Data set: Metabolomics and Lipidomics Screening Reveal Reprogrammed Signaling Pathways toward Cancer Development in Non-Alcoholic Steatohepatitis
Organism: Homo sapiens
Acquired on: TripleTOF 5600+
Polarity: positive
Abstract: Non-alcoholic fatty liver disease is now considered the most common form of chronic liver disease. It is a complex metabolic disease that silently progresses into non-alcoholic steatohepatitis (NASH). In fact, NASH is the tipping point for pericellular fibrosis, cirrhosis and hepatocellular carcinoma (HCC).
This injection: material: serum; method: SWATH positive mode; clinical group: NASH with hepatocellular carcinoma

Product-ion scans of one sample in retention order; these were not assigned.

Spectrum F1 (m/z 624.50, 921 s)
M/Z	I(rel)
221.084	30
299.137	32
313.153	100
355.066	63
377.301	31
440.132	29
441.159	35
522.378	28
601.323	46
603.308	62
604.326	36
606.331	32
610.174	84
611.179	50
612.181	43
613.323	89
614.331	36
615.248	30
615.311	68
616.323	29
617.324	31
621.201	29

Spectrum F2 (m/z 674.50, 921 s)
M/Z	I(rel)
280.260	41
298.269	41
373.074	48
429.083	28
480.125	64
481.133	81
482.132	40
651.200	40
651.292	40
651.368	83
652.380	39
653.210	74
653.377	28
654.205	44
655.306	44
658.317	31
659.273	45
660.282	35
663.324	33
667.239	37
669.246	100
671.317	38

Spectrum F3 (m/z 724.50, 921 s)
M/Z	I(rel)
313.152	22
317.320	21
321.309	21
457.193	19
493.352	18
701.357	18
703.350	28
705.359	23
707.338	33
707.432	26
708.391	41
709.307	27
713.280	21
713.369	26
714.287	28
715.364	40
717.330	100
718.347	38
719.349	28
720.329	19
722.410	20
722.455	23

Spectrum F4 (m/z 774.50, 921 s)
M/Z	I(rel)
184.074	83
280.258	29
409.163	48
723.190	37
752.442	32
754.379	36
755.382	37
757.388	84
758.232	75
758.570	100
759.361	40
759.432	47
759.580	81
761.383	49
765.342	39
766.444	42
767.280	56
768.421	31
768.477	29
769.364	47
769.491	32
771.393	47

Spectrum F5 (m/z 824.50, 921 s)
M/Z	I(rel)
159.094	25
425.134	74
589.393	35
803.258	30
804.447	45
805.359	24
806.497	83
807.505	35
807.707	24
809.458	29
810.392	35
812.421	26
813.336	24
813.425	45
815.286	26
816.005	24
817.361	28
818.491	100
819.465	26
820.529	36
821.351	24
822.402	43

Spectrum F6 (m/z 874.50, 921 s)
M/Z	I(rel)
120.080	52
569.199	37
622.464	30
627.335	30
686.410	31
763.408	38
853.388	32
854.521	32
855.398	100
857.266	35
857.439	35
858.012	32
862.455	46
862.592	35
863.336	35
863.954	30
865.463	38
867.560	31
869.592	39
870.348	38
870.447	37
872.422	40

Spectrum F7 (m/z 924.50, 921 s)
M/Z	I(rel)
120.078	81
416.218	100
485.269	65
687.347	58
702.340	59
804.444	58
905.409	60
907.538	98
908.467	60
909.496	58
910.834	67
911.232	69
911.392	62
911.478	56
912.503	56
914.388	74
917.554	63
918.657	72
920.457	54
921.529	79
922.195	94
922.692	99

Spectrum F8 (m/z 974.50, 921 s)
M/Z	I(rel)
120.080	70
248.120	60
416.212	100
569.199	74
585.173	76
944.475	60
952.277	69
955.545	60
957.496	56
959.467	61
960.128	56
960.557	65
964.573	57
965.529	84
968.319	57
968.502	83
969.479	63
970.467	63
970.626	63
970.772	57
971.488	63
971.936	68

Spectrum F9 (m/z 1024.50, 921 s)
M/Z	I(rel)
288.151	58
416.214	100
417.212	62
657.242	64
702.341	94
962.492	77
1000.478	58
1004.640	61
1006.633	66
1006.832	60
1008.105	69
1008.506	63
1010.682	66
1010.941	67
1011.456	75
1011.771	77
1014.476	65
1015.481	63
1018.461	75
1019.348	75
1020.568	67
1020.784	84

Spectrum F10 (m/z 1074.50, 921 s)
M/Z	I(rel)
288.156	38
416.219	100
685.224	41
702.329	53
1045.489	39
1053.717	39
1055.412	45
1058.247	44
1059.528	37
1059.782	37
1061.533	35
1062.359	41
1063.008	45
1063.714	50
1064.183	48
1065.186	45
1065.524	37
1067.521	38
1067.641	45
1067.773	40
1069.496	45
1072.525	43

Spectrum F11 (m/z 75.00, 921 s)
M/Z	I(rel)
51.022	4
53.001	10
53.039	2
53.999	3
54.041	4
55.055	4
56.049	3
58.026	3
58.063	4
59.048	100
60.048	8
60.079	8
61.035	21
65.038	7
69.043	31
70.064	4
72.080	3
73.064	2

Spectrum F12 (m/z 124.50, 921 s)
M/Z	I(rel)
53.038	7
56.054	9
58.065	85
59.049	43
59.072	19
65.038	22
66.041	7
72.080	22
73.063	17
74.072	10
77.037	9
79.052	12
89.057	10
91.054	10
92.046	7
93.057	13
102.097	7
107.072	11
114.091	17
118.086	100
119.088	12
121.028	16

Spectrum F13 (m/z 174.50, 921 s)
M/Z	I(rel)
55.054	24
57.069	21
73.064	20
79.054	20
84.958	27
93.068	28
102.090	20
105.072	20
117.063	28
131.085	25
135.045	58
149.021	100
150.025	21
152.057	25
154.065	20
157.086	25
158.154	96
159.064	23
162.112	37
163.040	29
165.073	33
170.095	31

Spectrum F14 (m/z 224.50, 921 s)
M/Z	I(rel)
55.054	23
77.038	27
79.054	29
81.069	18
91.054	34
93.068	27
95.084	20
145.102	21
149.023	100
158.026	17
159.067	17
164.062	15
165.056	22
177.055	19
185.115	21
205.157	67
211.166	17
214.088	26
214.252	56
219.173	16
220.185	19
222.110	16

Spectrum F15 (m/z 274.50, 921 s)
M/Z	I(rel)
57.070	4
81.070	2
95.086	3
119.049	3
121.029	5
133.095	2
145.103	2
149.023	100
150.025	11
151.075	3
161.093	2
201.044	4
205.085	6
219.173	3
250.255	2
255.204	2
256.213	2
256.300	25
257.303	5
262.249	3
266.146	3
270.283	4

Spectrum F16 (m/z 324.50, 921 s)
M/Z	I(rel)
81.069	22
91.054	32
95.086	29
98.985	100
107.085	25
112.895	29
121.101	26
174.991	33
201.052	21
225.091	25
251.000	22
265.180	20
279.229	46
307.245	43
312.325	88
313.158	23
314.341	76
315.132	31
315.345	27
317.114	24
318.281	21
321.104	21

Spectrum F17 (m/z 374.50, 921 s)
M/Z	I(rel)
85.026	20
105.069	38
119.047	34
149.022	52
267.121	16
268.262	80
269.267	14
338.261	16
341.209	12
351.195	32
353.205	66
354.240	18
355.060	14
356.280	13
358.294	100
359.293	21
361.229	15
367.185	37
369.257	25
371.102	12
371.215	20
371.321	15

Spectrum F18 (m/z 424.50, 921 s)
M/Z	I(rel)
119.048	16
267.118	19
375.262	12
391.285	14
393.278	19
401.136	32
402.141	32
403.145	13
407.212	20
409.164	100
409.278	41
410.164	23
410.269	11
411.196	16
411.287	60
412.284	14
414.300	11
415.251	13
416.318	29
419.231	15
420.238	11
421.230	14

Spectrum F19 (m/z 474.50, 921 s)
M/Z	I(rel)
184.072	26
287.139	52
299.139	66
341.017	26
423.278	17
429.098	17
429.301	100
430.302	46
444.155	36
445.125	48
446.122	17
447.118	16
447.320	15
453.244	25
455.298	27
459.205	20
461.241	21
465.301	24
467.293	23
468.313	58
469.284	20
471.282	19

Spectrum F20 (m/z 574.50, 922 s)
M/Z	I(rel)
363.320	15
365.304	22
551.228	41
553.285	48
555.284	21
556.426	18
557.300	24
559.296	28
561.314	26
563.222	22
563.333	32
564.334	19
566.379	73
567.162	57
567.383	22
568.152	25
568.374	16
569.198	100
570.204	24
571.271	21
571.336	27
572.225	26

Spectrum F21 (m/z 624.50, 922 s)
M/Z	I(rel)
299.139	25
313.151	54
355.068	57
356.072	18
413.329	18
440.134	21
441.163	21
601.159	19
601.303	36
603.316	28
604.327	51
605.333	21
610.179	86
611.182	48
611.319	26
612.174	35
613.327	100
614.322	30
615.313	62
616.242	18
617.322	33
621.213	28

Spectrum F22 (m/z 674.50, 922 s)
M/Z	I(rel)
280.264	66
298.271	52
373.074	39
429.085	49
480.124	71
481.132	100
651.366	77
652.220	51
653.205	60
655.232	46
657.307	73
659.267	62
660.288	69
661.306	96
662.361	44
665.309	53
667.241	45
667.368	48
668.211	51
669.237	64
670.257	49
671.285	60

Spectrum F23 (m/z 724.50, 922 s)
M/Z	I(rel)
313.157	21
409.169	28
457.203	27
697.233	27
701.379	42
705.328	24
706.422	23
708.402	50
709.304	27
709.417	35
710.426	44
711.390	34
713.294	26
713.380	39
715.296	20
715.362	26
716.227	20
717.350	100
718.348	27
719.350	39
720.372	27
722.423	43

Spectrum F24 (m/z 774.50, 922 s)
M/Z	I(rel)
184.073	61
409.160	56
751.272	38
752.367	33
754.362	35
755.459	33
757.376	72
758.263	46
758.568	100
759.227	47
759.368	44
759.581	58
760.205	44
761.003	35
762.223	48
763.371	42
767.366	40
767.446	34
767.555	38
769.369	41
770.298	45
771.386	32

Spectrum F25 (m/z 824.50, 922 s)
M/Z	I(rel)
120.078	39
425.134	99
589.404	47
739.906	38
804.274	36
805.440	82
806.258	59
806.468	84
807.506	48
807.586	56
809.392	50
810.436	36
812.490	73
813.102	36
814.508	38
816.556	37
818.488	100
819.468	77
819.543	40
820.506	95
821.395	43
822.499	46

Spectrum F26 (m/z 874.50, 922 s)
M/Z	I(rel)
120.080	100
425.131	70
667.336	84
855.085	56
855.448	59
858.012	59
858.142	54
858.453	77
858.549	75
859.163	79
859.530	68
862.428	68
862.744	68
864.616	54
865.423	83
866.255	86
866.477	82
866.668	54
867.449	75
867.909	63
870.518	66
871.209	82

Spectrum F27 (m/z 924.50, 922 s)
M/Z	I(rel)
120.080	83
416.212	88
469.288	88
702.343	100
891.437	67
901.524	81
903.476	83
904.944	65
906.932	72
910.403	85
911.487	74
912.463	68
913.995	94
915.384	94
916.425	95
918.002	75
918.520	66
919.911	62
920.459	66
921.531	64
921.876	64
922.387	88

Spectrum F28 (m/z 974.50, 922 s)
M/Z	I(rel)
120.079	58
416.208	100
569.201	41
657.237	38
922.164	43
953.069	47
957.520	42
957.722	38
958.143	59
958.440	39
958.740	47
967.452	52
968.442	38
968.725	38
968.909	69
969.559	43
970.541	72
970.814	54
970.976	49
971.721	41
972.000	41
972.928	39

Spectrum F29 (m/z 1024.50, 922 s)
M/Z	I(rel)
120.079	36
288.156	31
416.208	100
569.190	49
585.186	34
684.328	39
702.330	80
992.452	39
1000.816	38
1002.223	40
1003.742	44
1003.863	31
1004.027	36
1007.035	41
1007.541	39
1008.412	34
1008.928	35
1010.073	40
1012.668	38
1021.435	45
1021.685	40
1024.510	36

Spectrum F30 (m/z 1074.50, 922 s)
M/Z	I(rel)
288.159	59
416.211	100
585.167	54
645.296	53
702.342	100
1049.446	56
1050.701	65
1052.500	48
1052.765	72
1054.305	50
1054.665	51
1057.509	56
1057.597	55
1058.365	48
1061.673	48
1064.184	86
1064.362	68
1065.488	50
1067.909	50
1068.295	66
1070.468	47
1071.493	55
